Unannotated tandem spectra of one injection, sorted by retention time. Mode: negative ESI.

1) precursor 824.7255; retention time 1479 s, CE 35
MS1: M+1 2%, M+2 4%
mass,I(rel)
188.939,9
206.949,4
294.903,8
400.868,89
506.831,21
612.797,33
718.758,11
824.726,100

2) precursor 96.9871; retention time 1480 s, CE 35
mass,I(rel)
56.995,100
80.916,7

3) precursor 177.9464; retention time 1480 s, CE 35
mass,I(rel)
65.013,3
65.997,5
71.982,100
107.024,4
109.040,4
119.024,3
121.040,4
137.035,4
151.050,6

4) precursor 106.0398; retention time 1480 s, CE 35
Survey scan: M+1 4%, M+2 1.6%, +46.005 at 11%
mass,I(rel)
53.920,1
56.976,1
64.018,11
65.013,15
65.997,3
67.880,1
73.879,1
79.029,1
99.014,1
106.040,100

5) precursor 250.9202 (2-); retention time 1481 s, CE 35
mass,I(rel)
65.013,3
74.993,100
75.993,9
140.965,7
188.939,34
206.937,4
206.950,14
224.948,3
246.930,10
294.904,19
312.915,10
356.905,7
400.868,48

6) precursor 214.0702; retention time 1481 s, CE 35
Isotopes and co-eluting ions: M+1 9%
mass,I(rel)
63.961,1
64.969,3
65.957,11
66.965,22
92.049,7
93.033,1
136.023,1
138.039,4
142.996,9
146.097,9
148.112,13
150.119,2
158.008,4
187.062,1
214.070,100

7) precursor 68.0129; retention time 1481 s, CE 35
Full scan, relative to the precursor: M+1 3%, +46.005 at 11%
mass,I(rel)
50.002,35
65.997,3
68.013,100

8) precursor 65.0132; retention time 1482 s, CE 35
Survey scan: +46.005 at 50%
mass,I(rel)
64.005,4
65.013,100

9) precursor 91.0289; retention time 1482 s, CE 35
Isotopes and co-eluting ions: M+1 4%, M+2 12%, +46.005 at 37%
mass,I(rel)
50.002,22
59.966,1
64.006,1
64.018,4
65.013,3
74.989,5
91.029,100

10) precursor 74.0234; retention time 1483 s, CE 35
mass,I(rel)
57.992,100
59.013,3
59.984,11
74.023,100

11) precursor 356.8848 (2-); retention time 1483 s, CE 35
mass,I(rel)
74.993,84
140.965,28
180.957,11
188.939,51
206.937,15
206.949,17
224.947,14
246.930,87
294.904,40
312.901,18
312.916,10
336.889,47
352.893,9
356.885,27
378.873,10
400.868,100
506.832,22
612.796,15

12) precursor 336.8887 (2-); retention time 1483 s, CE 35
mass,I(rel)
74.993,8
140.965,29
158.975,7
188.939,81
190.943,44
206.949,28
208.954,17
246.930,100
247.931,7
294.904,36
296.908,80
312.914,18
314.919,38
334.896,10
358.908,10
378.874,9
400.868,64
484.839,8

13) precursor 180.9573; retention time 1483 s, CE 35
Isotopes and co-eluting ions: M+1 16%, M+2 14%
mass,I(rel)
74.993,100
140.965,49
158.975,15
180.957,5

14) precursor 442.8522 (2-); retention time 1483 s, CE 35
mass,I(rel)
140.965,4
188.939,28
190.943,6
206.949,10
246.930,18
294.903,21
296.908,18
312.914,11
314.919,9
352.894,10
378.873,10
400.868,47
402.872,100
429.863,5
442.853,85
458.858,9
484.837,13
506.832,4

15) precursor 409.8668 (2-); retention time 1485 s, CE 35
mass,I(rel)
74.993,32
140.965,13
188.939,37
206.949,13
224.948,6
246.930,41
294.904,25
312.916,15
352.894,20
378.873,33
389.871,90
390.371,10
398.875,9
400.868,86
409.867,100
418.866,21
506.833,9
612.797,7

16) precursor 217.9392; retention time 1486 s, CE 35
mass,I(rel)
56.995,42
65.997,9
71.982,84
72.008,28
74.993,7
82.040,6
121.040,5
122.966,25
134.035,6
140.977,19
148.051,10
162.959,100
166.956,9
177.946,98
184.967,6
188.939,85
191.057,9
206.949,36

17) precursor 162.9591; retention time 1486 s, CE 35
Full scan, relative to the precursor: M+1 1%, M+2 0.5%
mass,I(rel)
56.995,100
122.966,67
140.977,40
162.959,18

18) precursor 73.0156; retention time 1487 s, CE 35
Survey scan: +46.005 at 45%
mass,I(rel)
51.994,1
53.044,1
55.131,2
56.013,2
57.992,8
60.308,2
65.290,2
68.610,2
70.104,2
70.106,2
70.150,2
73.016,100

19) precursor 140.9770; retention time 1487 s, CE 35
mass,I(rel)
56.995,4
74.993,100
98.023,4
99.055,3
111.019,4

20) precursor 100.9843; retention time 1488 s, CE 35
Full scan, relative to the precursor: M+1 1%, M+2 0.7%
mass,I(rel)
56.049,5
56.995,100
60.992,40
77.024,5
77.111,5
85.086,6
99.016,5

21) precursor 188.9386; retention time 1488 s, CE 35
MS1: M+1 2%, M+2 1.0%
mass,I(rel)
56.995,92
59.984,18
162.959,7
188.939,100

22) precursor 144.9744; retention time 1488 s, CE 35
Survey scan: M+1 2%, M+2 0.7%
mass,I(rel)
56.995,100
60.992,11
78.054,3
100.984,9
118.040,9

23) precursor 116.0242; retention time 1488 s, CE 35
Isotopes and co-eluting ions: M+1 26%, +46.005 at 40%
mass,I(rel)
58.029,6
65.013,27
71.982,8
73.028,4
74.024,15
75.993,3
86.024,3
89.013,98
90.009,13
116.024,100

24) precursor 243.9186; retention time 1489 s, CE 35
mass,I(rel)
56.995,23
162.959,7
188.939,100
206.949,49
243.919,6

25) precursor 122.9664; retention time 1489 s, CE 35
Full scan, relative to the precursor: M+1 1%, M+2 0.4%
mass,I(rel)
56.995,100
59.984,32
65.013,3
81.044,5
122.966,12

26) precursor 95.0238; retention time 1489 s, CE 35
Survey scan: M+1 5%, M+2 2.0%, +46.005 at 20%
mass,I(rel)
50.002,7
65.997,4
67.029,6
68.013,41
76.969,100
78.918,9
95.024,54

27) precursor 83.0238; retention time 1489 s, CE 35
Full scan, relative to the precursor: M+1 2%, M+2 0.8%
mass,I(rel)
62.021,1
65.013,4
65.997,1
68.000,2
83.024,100

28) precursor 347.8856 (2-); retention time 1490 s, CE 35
mass,I(rel)
56.995,11
162.959,5
188.939,100
206.949,33
215.360,4
294.904,63
312.914,29
347.886,11
356.905,4
400.868,71
506.832,9

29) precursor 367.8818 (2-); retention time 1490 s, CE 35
mass,I(rel)
56.995,6
162.959,5
188.939,88
206.949,32
214.676,4
228.931,12
294.904,73
312.914,36
334.896,45
347.886,38
356.904,3
367.882,8
400.868,100
506.832,14

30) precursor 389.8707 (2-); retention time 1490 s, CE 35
mass,I(rel)
140.965,18
158.975,6
188.939,64
206.949,30
214.310,16
246.930,68
294.903,88
312.914,48
334.896,100
352.894,27
356.905,8
376.881,9
378.873,43
389.871,94
398.876,7
400.868,82
484.839,6
506.832,7

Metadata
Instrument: Q Exactive
Method: HILIC negative mode DDA
Run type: pooled QC
Sample: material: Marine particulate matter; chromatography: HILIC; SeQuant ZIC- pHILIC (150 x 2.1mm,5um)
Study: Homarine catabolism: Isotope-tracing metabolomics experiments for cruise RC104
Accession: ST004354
